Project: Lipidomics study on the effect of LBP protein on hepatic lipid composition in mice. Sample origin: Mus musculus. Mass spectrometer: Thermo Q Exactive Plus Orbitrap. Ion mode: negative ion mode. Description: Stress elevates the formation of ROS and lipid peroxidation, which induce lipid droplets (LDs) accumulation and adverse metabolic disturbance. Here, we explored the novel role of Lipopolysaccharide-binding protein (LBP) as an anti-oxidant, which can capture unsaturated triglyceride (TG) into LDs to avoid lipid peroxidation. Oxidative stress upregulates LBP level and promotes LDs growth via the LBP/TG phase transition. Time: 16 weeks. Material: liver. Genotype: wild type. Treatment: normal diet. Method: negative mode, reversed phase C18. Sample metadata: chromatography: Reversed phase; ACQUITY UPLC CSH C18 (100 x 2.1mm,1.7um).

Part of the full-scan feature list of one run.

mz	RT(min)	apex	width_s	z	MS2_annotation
279.0369	0.94	8.8e7	5	1
267.0716	0.94	5.4e7	7	1
514.2808	0.94	4.8e7	7	1
549.1637	0.94	2.4e7	10	1
226.9945	0.94	2.4e7	5	1
303.9188	0.94	7.4e6	7	-
228.0494	0.94	4.7e6	8	1
303.0479	0.94	4.1e6	5	-
305.9157	0.94	4.1e6	7	-
341.8922	0.94	3.5e6	7	-
217.0463	0.94	2.9e6	6	-
665.2108	0.94	2.7e6	9	1
247.0571	0.94	2.1e6	6	-
453.0124	0.94	1.5e6	5	-
530.2756	0.94	1.3e6	5	-
301.5440	0.94	1.3e6	9	-
383.1166	0.94	1.1e6	11	-
465.0998	0.94	8.6e5	5	-
540.0525	0.94	8.3e5	4	-
496.2706	0.94	7.5e5	9	-
292.0702	0.94	7.1e5	4	-
286.0581	0.94	5.8e5	8	-
268.0682	0.94	5.3e5	9	-
265.1459	0.94	4.9e5	5	-
215.0308	0.96	1.7e8	6	1
243.0603	0.96	2.8e7	9	1
256.0574	0.96	1.3e7	7	1
368.0744	0.96	4.1e6	6	-
242.0781	0.96	3.3e6	11	-	C7H17NO6P-
302.0988	0.96	3.3e6	12	-
461.0436	0.96	2.1e6	7	-
269.0414	0.96	2.0e6	3	-
219.0435	0.96	1.3e6	6	-
404.1014	0.96	1.2e6	4	-
623.0968	0.96	1.1e6	5	-
277.0489	0.96	1.0e6	5	-
609.1859	0.96	9.8e5	7	-
290.1587	0.96	7.8e5	5	-
386.1276	0.96	6.4e5	10	-
282.0821	0.96	5.4e5	7	-
367.1026	0.98	2.7e7	6	1
341.1065	0.98	1.4e7	10	1
366.1062	0.98	7.1e6	5	-
221.0647	0.98	4.8e6	10	-
498.2862	0.98	4.4e6	10	1
218.1015	0.98	3.3e6	7	-
308.0964	0.98	2.9e6	3	-
208.9839	0.98	2.2e6	4	-
225.0597	0.98	2.1e6	10	-
493.1393	0.98	1.2e6	6	-
445.0697	0.98	9.4e5	9	-
504.1618	0.98	9.3e5	11	-
387.1118	1.00	2.4e7	10	1
455.0987	1.00	3.6e6	7	1
214.0467	1.00	3.3e6	6	-	C5H13NO6P-
277.0716	1.00	3.1e6	7	-
298.1121	1.00	3.1e6	5	-
289.0657	1.00	3.0e6	8	-
633.1250	1.00	2.5e6	9	1
328.1049	1.00	1.7e6	5	-
325.1228	1.00	1.6e6	5	-
351.0325	1.00	1.5e6	6	-
344.1326	1.00	1.5e6	3	-
617.1510	1.00	1.4e6	9	1
598.2430	1.00	1.3e6	6	-
281.0492	1.00	1.2e6	5	-
281.0858	1.00	1.1e6	10	-
335.0587	1.00	9.9e5	7	-
460.1641	1.00	9.8e5	3	-
323.0961	1.00	8.9e5	7	-
266.0864	1.00	8.1e5	5	-
202.1066	1.00	7.4e5	3	-
284.0965	1.00	6.7e5	5	-
276.0751	1.00	5.7e5	8	-
289.0519	1.00	5.0e5	5	-
269.0859	1.02	1.2e8	7	1
431.1376	1.02	2.0e7	6	1
333.0916	1.02	6.8e6	7	1
310.1122	1.02	6.6e6	7	1
471.0726	1.02	5.6e6	10	1
211.0804	1.02	3.3e6	11	-
263.0389	1.02	2.0e6	9	-
299.0962	1.02	1.0e6	7	-
593.1902	1.02	8.3e5	8	-
219.0128	1.02	7.1e5	7	-
220.0807	1.02	7.0e5	7	-
301.1118	1.02	5.7e5	6	-
409.0935	1.02	4.6e5	7	-
271.1013	1.04	1.5e6	8	-
230.0627	1.04	6.3e5	10	-
555.0335	1.04	5.7e5	9	-
257.0735	1.04	5.4e5	16	-
283.1013	1.04	5.0e5	8	-
269.0726	1.06	4.1e5	7	-
239.1270	1.06	3.9e5	8	-
201.0362	1.08	7.8e6	12	1
476.8802	1.08	3.0e5	16	-
308.9585	1.08	2.5e5	15	-
217.0101	1.10	3.6e6	17	1
242.1743	1.10	9.2e5	9	-
453.2830	1.13	5.9e5	12	1
348.8933	1.13	2.5e5	21	-
492.8543	1.15	4.0e5	16	-
280.9063	1.15	3.5e5	19	-
392.9195	1.15	2.7e5	23	-
576.8155	1.15	2.7e5	16	-
560.8415	1.15	2.5e5	18	-
408.8933	1.17	4.1e5	24	-
424.8675	1.17	3.7e5	19	-
324.9323	1.17	3.7e5	24	1
364.8672	1.17	3.5e5	20	-
340.9061	1.17	3.3e5	20	-
532.7889	1.17	2.6e5	16	-
221.0104	1.19	1.0e6	5	-
464.2734	1.19	4.2e5	10	1
380.8411	1.19	2.8e5	20	-
407.2778	1.22	3.1e5	16	-
265.1461	1.24	1.1e6	11	1
309.1687	1.24	2.9e5	12	1
293.1738	1.26	8.3e5	9	1	C17H25O4-
385.2207	1.26	3.4e5	9	1
619.2854	1.39	4.0e6	12	1	LPI 20:4, C29H49O12P [M-H]-
311.1665	1.39	4.0e5	12	1
568.2649	1.41	8.6e5	16	1
595.2858	1.44	3.8e5	11	1	LPI 18:2, C27H49O12P [M-H]-
544.2646	1.46	8.6e5	15	1	C26H44NO9P [M-H]-
386.1277	1.48	3.3e5	5	-
562.3117	1.50	3.9e5	11	1	LPC 18:3, C26H48NO7P [M+HCOO]-
507.2693	1.52	3.1e5	13	1
612.3272	1.55	4.2e6	12	1	LPC 22:6, C30H50NO7P [M+HCOO]-
325.1820	1.55	5.0e5	12	1
621.2984	1.55	4.0e5	21	1
588.3274	1.64	5.7e6	13	1	LPC 20:4, C28H50NO7P [M+HCOO]-
524.2748	1.64	4.8e6	13	1
218.9804	1.64	8.2e5	63	1
648.2887	1.64	3.1e5	13	1
656.3147	1.64	2.9e5	11	1	C30H52NNaO11P-
592.2624	1.64	2.5e5	11	1
538.3116	1.66	1.9e6	13	1
632.3148	1.68	6.1e5	13	1	C28H52NNaO11P-
608.3536	1.68	3.2e5	12	1
564.3272	1.70	1.2e7	12	1	C26H50NO7P [M+HCOO]-
500.2751	1.70	8.9e6	11	1
571.2857	1.70	1.9e6	11	1	LPI 16:0, C25H49O12P [M-H]-
450.2596	1.73	6.9e5	11	1	LPE 16:1, C21H42NO7P [M-H]-
339.1975	1.73	6.2e5	12	1
509.2850	1.73	5.5e5	11	1
504.3065	1.73	3.2e5	13	1	C25H47NO7P-
476.2752	1.75	2.4e6	14	1	C23H44NO7P [M-H]-
483.2698	1.75	6.4e5	11	1	LPG 16:0, C22H45O9P [M-H]-
597.3016	1.77	9.4e5	11	1	LPI 18:1, C27H51O12P [M-H]-
286.9678	1.80	2.7e5	82	-
526.3117	1.82	3.0e5	11	1
590.3434	1.84	9.5e5	12	1	LPC 20:3, C28H52NO7P [M+HCOO]-
217.0279	1.84	4.5e5	26	-
215.0306	1.91	1.3e6	31	-
377.0831	1.91	8.8e5	24	-
379.0799	1.91	3.0e5	19	-
386.1280	1.93	1.8e6	4	-
224.8016	1.93	1.1e6	23	-
226.7993	1.93	7.8e5	51	-
340.1226	1.93	6.5e5	8	-
502.2914	1.93	2.6e5	14	1
316.7369	1.95	1.1e6	20	-
318.7350	1.95	4.9e5	20	-
540.3271	2.06	4.3e7	11	1
608.3150	2.06	3.2e6	12	1
676.3018	2.06	8.7e5	12	1
584.3539	2.06	8.0e5	11	1
530.2987	2.06	6.1e5	11	1
670.2851	2.06	5.8e5	12	1
624.2883	2.06	4.7e5	12	1
692.2752	2.06	4.0e5	10	1
738.2716	2.06	3.6e5	11	1
598.2856	2.06	2.9e5	11	1
744.2886	2.06	2.9e5	13	1
592.2897	2.06	2.7e5	11	-
480.3064	2.09	1.4e6	11	1	C23H47NO7P-
1035.6582	2.09	5.9e5	10	1
452.2753	2.15	1.1e7	12	1	LPE 16:0, C21H44NO7P [M-H]-
566.3429	2.15	6.5e6	16	1	LPC 18:1, C26H52NO7P [M+HCOO]-
520.2623	2.18	9.4e5	12	1
634.3301	2.18	5.0e5	15	1	C28H54NNaO11P-
588.2499	2.20	3.3e5	11	-
599.3170	2.26	1.4e7	11	1
667.3041	2.26	9.1e5	11	1
546.2782	2.26	5.1e5	13	1	C24H46NNaO9P-
478.2908	2.29	5.9e6	11	1
735.2917	2.31	3.0e5	12	1
524.2962	2.35	6.3e5	16	1	C24H47NO9P-
554.3432	2.42	5.5e5	13	1
466.2911	2.58	2.8e5	11	1	LPE 17:0, C22H46NO7P [M-H]-
694.4268	2.67	2.9e5	14	1	C34H65NO11P-
579.3000	2.80	4.0e5	12	1
497.3931	2.83	3.9e5	14	1
568.3587	2.89	1.3e7	12	1
704.3329	2.89	6.6e5	12	1
508.3375	2.89	3.2e5	12	1	C25H51NO7P-
766.3032	2.89	3.0e5	11	1
698.3158	2.89	2.9e5	12	1
636.3462	2.92	1.5e6	12	1
386.1280	3.05	4.0e5	7	-
480.3065	3.09	1.1e7	12	1
548.2937	3.09	1.3e6	11	1
616.2814	3.09	4.8e5	11	1
610.2643	3.09	2.6e5	11	1
316.7369	3.41	1.9e6	111	-
318.7351	3.41	8.4e5	46	-
304.9121	3.70	3.9e5	229	-
465.3014	4.16	1.8e6	12	1
533.2887	4.18	2.9e5	10	1
242.9417	4.72	5.8e5	394	-
440.8861	4.72	2.6e5	158	-
336.8566	4.78	2.0e6	5	-
320.8841	4.78	4.8e5	7	-
472.8309	4.78	4.2e5	5	-
326.9012	4.80	2.6e5	348	-
736.5155	5.25	2.6e5	9	1
378.9159	5.30	6.0e5	336	-
310.9289	5.50	4.6e5	376	-
635.3621	5.52	3.8e5	8	1
553.4554	5.52	3.0e5	8	1
394.8882	5.72	5.2e5	332	-
865.4980	5.90	1.0e6	7	1
605.4029	6.08	9.8e5	7	1
817.4982	6.35	6.2e5	8	1	PG 40:8, C46H75O10P [M-H]-
764.5463	6.50	3.9e5	7	1
604.4588	6.50	3.7e5	7	1
574.4481	6.77	3.0e5	8	1
574.4476	6.95	2.8e5	8	-
514.8899	6.97	3.3e5	257	-
520.9068	6.97	2.9e5	118	-
446.9030	7.01	4.3e5	284	-
248.9587	7.04	5.8e5	213	-
384.9328	7.04	4.8e5	162	-
881.5137	7.06	3.6e5	7	1	PI 38:6, C47H79O13P [M-H]-
819.5143	7.21	6.4e5	8	1
452.9198	7.21	4.1e5	129	1
857.5140	7.24	3.4e5	7	1
848.5404	7.37	4.2e5	8	1	PC 38:7, C46H78NO8P [M+HCOO]-
316.9456	7.48	6.6e5	211	1
881.5138	7.55	1.6e6	7	1	PI 38:6, C47H79O13P [M-H]-
824.5405	7.55	1.1e6	7	1	PC 36:5, C44H78NO8P [M+HCOO]-
588.4636	7.55	4.7e5	7	1
848.5401	7.62	1.5e6	8	1	PC 38:7, C46H78NO8P [M+HCOO]-
898.5555	7.62	5.6e5	7	1	PC 42:10, C50H80NO8P [M+HCOO]-
916.5270	7.62	2.6e5	8	1	C48H80NNaO12P-
771.5137	7.66	3.0e5	7	1
806.4937	7.73	2.7e6	10	1	PS 38:6, C44H74NO10P [M-H]-
828.4753	7.73	5.7e5	10	1
896.4625	7.73	4.0e5	8	1
798.5251	7.80	3.6e5	7	1	PC 34:4, C42H76NO8P [M+HCOO]-
832.5092	7.82	2.9e5	11	-
857.5135	7.87	2.6e7	7	1
925.5012	7.87	3.5e6	7	1
874.5554	7.87	2.5e6	8	1
993.4884	7.87	1.3e6	7	1
1061.4756	7.87	6.1e5	7	1
987.4717	7.87	3.8e5	5	1
1129.4612	7.87	3.3e5	5	1
214.3784	7.87	3.1e5	7	-
915.4726	7.87	3.0e5	5	1
942.5430	7.89	4.3e5	8	1
810.5043	7.91	2.6e5	6	-	C47H74NO8P [M-H]-
760.4879	7.93	1.8e6	7	1
824.5403	7.96	2.6e6	8	1	PC 36:5, C44H78NO8P [M+HCOO]-
892.5271	7.96	5.0e5	7	1
960.5147	7.96	2.5e5	5	1
883.5290	7.98	1.1e7	7	1
951.5166	7.98	1.4e6	7	1	C48H81NaO15P-
1019.5041	7.98	5.6e5	7	1
1087.4902	7.98	3.1e5	5	1
774.5245	8.00	1.1e6	7	1	PC 32:2, C40H76NO8P [M+HCOO]-
848.5403	8.00	2.7e5	7	-
804.4755	8.03	3.0e5	11	1	C42H72NNaO10P-
833.5140	8.05	1.0e7	7	1
782.4933	8.05	2.2e6	8	1	PS 36:4, C42H74NO10P [M-H]-
901.5009	8.05	1.3e6	7	1	C44H79NaO15P-
969.4885	8.05	5.6e5	7	1
1037.4750	8.05	3.0e5	7	1
853.5594	8.07	3.3e5	6	-
836.5408	8.10	4.8e5	5	1
877.2109	8.12	2.6e5	5	1
859.5294	8.14	4.6e6	7	1	PI 36:3, C45H81O13P [M-H]-
868.5270	8.14	1.5e6	10	1	C44H80NNaO12P-
936.5146	8.14	7.1e5	8	1
927.5182	8.14	6.4e5	7	1
808.5089	8.14	3.8e5	11	1	PS 38:5, C44H76NO10P [M-H]-
1004.5024	8.14	3.0e5	7	1
995.5047	8.14	2.8e5	8	1
800.5404	8.16	6.6e6	10	1	PC 34:3, C42H78NO8P [M+HCOO]-
850.5554	8.19	6.3e6	7	1	PC 38:6, C46H80NO8P [M+HCOO]-
786.5034	8.19	1.4e6	7	1
918.5427	8.19	1.2e6	7	1	C48H82NNaO12P-
986.5300	8.19	4.8e5	7	1
733.5465	8.19	3.0e5	6	1
824.5404	8.23	3.0e6	6	1	PC 36:5, C44H78NO8P [M+HCOO]-
892.5272	8.23	5.5e5	7	1
804.4752	8.26	4.5e5	7	1
736.4882	8.28	2.1e6	7	1	PE 36:5, C41H72NO8P [M-H]-
760.4879	8.30	3.0e5	7	1	C43H72NO8P [M-H]-
745.4989	8.33	2.2e6	7	1	PG 34:2, C40H75O10P [M-H]-
813.4859	8.33	4.2e5	7	1
859.5294	8.35	3.8e6	7	1
927.5172	8.35	5.8e5	7	1
664.4164	8.35	3.4e5	5	1
694.4257	8.35	3.0e5	5	1	C34H65NO11P-
853.5601	8.35	2.7e5	5	1
826.5560	8.39	8.9e6	7	1
894.5427	8.39	2.0e6	7	1
962.5303	8.39	8.7e5	5	1
1030.5173	8.39	3.9e5	7	1
812.5419	8.42	5.2e5	7	1
748.4873	8.42	3.6e5	5	1
885.5457	8.44	1.1e6	7	1	C47H82O13P-
939.5173	8.44	2.9e5	7	1	C47H81NaO15P-
871.5292	8.46	2.1e6	7	1	PI 37:4, C46H81O13P [M-H]-
712.4882	8.46	1.2e6	7	1
876.5711	8.49	3.5e5	7	1	PC 40:7, C48H82NO8P [M+HCOO]-
762.5035	8.51	1.9e6	7	1	C43H74NO8P [M-H]-
830.4908	8.51	4.1e5	8	1
736.4881	8.56	1.1e6	7	1
838.5556	8.56	3.3e5	8	1	PC 37:5, C45H80NO8P [M+HCOO]-
804.4754	8.56	3.0e5	6	1
800.5404	8.60	3.3e6	7	1	PC 34:3, C42H78NO8P [M+HCOO]-
868.5267	8.60	8.5e5	7	1
936.5154	8.60	3.7e5	7	1
788.5404	8.63	1.5e6	6	1	PC 33:2, C41H78NO8P [M+HCOO]-
847.5295	8.63	3.2e5	6	1	PI 35:2, C44H81O13P [M-H]-
856.5270	8.63	3.1e5	6	-
1055.5223	8.67	3.3e5	10	1
996.4855	8.67	3.1e5	8	1
850.5550	8.70	6.2e7	7	1	PC 38:6, C46H80NO8P [M+HCOO]-
918.5425	8.70	6.9e6	8	1	C48H82NNaO12P-
986.5301	8.70	1.9e6	10	1
840.5269	8.70	9.6e5	8	1
1656.1104	8.70	7.4e5	6	1
212.6388	8.70	7.2e5	7	-
980.5121	8.70	6.2e5	8	1
212.8896	8.70	3.8e5	7	-
902.5178	8.70	3.6e5	8	-
212.6452	8.70	3.3e5	7	2
934.5175	8.70	3.2e5	7	1
1724.0957	8.70	2.8e5	6	1
909.5461	8.72	3.0e6	6	1
738.5034	8.72	2.0e6	6	1
206.9707	8.72	6.6e5	29	-
859.5290	8.72	3.7e5	8	1	PI 36:3, C45H81O13P [M-H]-
908.5135	8.72	3.6e5	10	-
1048.5009	8.72	3.5e5	10	1
712.4883	8.72	3.3e5	8	1	PE 34:3, C39H72NO8P [M-H]-
977.5366	8.72	2.5e5	6	-
1054.5171	8.74	5.7e5	10	-
1122.5030	8.74	2.7e5	10	-
814.5557	8.76	6.6e5	8	-	PC 35:3, C43H80NO8P [M+HCOO]-
876.5707	8.79	8.0e6	7	1	PC 40:7, C48H82NO8P [M+HCOO]-
944.5581	8.79	1.6e6	7	1	C50H84NNaO12P-
1012.5454	8.79	5.9e5	7	1
256.9531	8.79	5.2e5	72	-
224.8016	8.81	5.7e5	11	-
226.7992	8.81	4.2e5	8	-
699.4740	8.81	2.7e5	17	1
747.5614	8.83	9.4e6	7	1
815.5495	8.83	2.3e6	7	1
883.5354	8.83	9.9e5	8	1
394.8878	8.83	4.2e5	15	-
951.5228	8.83	4.2e5	7	1
737.5324	8.83	3.8e5	6	1
750.5244	8.83	3.6e5	6	1
834.5245	8.88	8.5e6	8	1	PS 40:6, C46H78NO10P [M-H]-
856.5060	8.88	1.6e6	8	1	C46H76NNaO10P-
924.4936	8.88	1.1e6	7	1
248.9587	8.88	5.0e5	14	-
992.4807	8.88	4.8e5	7	1
316.9456	8.88	4.7e5	14	-
378.9157	8.88	4.5e5	14	-
902.5119	8.88	4.1e5	7	1
384.9327	8.88	3.3e5	12	-
452.9197	8.90	2.7e5	10	-
873.5454	8.90	2.6e5	7	-	PI 37:3, C46H83O13P [M-H]-
316.7366	8.93	9.7e5	12	-
318.7350	8.93	4.0e5	15	-
844.5269	8.95	9.0e5	5	1
776.5401	8.97	6.3e6	7	1
1021.5197	8.97	7.2e5	15	1
898.4774	8.97	6.6e5	7	1
953.5318	9.00	2.7e6	9	1
830.4905	9.00	2.5e6	9	1
1015.5021	9.00	2.6e5	9	-
885.5440	9.02	1.3e8	7	1
826.5553	9.02	5.3e7	7	1
762.5030	9.02	4.4e7	8	1
221.3860	9.02	1.5e6	7	2
221.6369	9.02	7.8e5	7	-
1544.0574	9.02	7.2e5	5	1
221.3929	9.02	6.3e5	7	-
206.6387	9.02	5.3e5	7	-
1649.0536	9.02	4.2e5	5	1
221.6436	9.02	3.7e5	5	-
894.5420	9.04	2.9e6	9	1
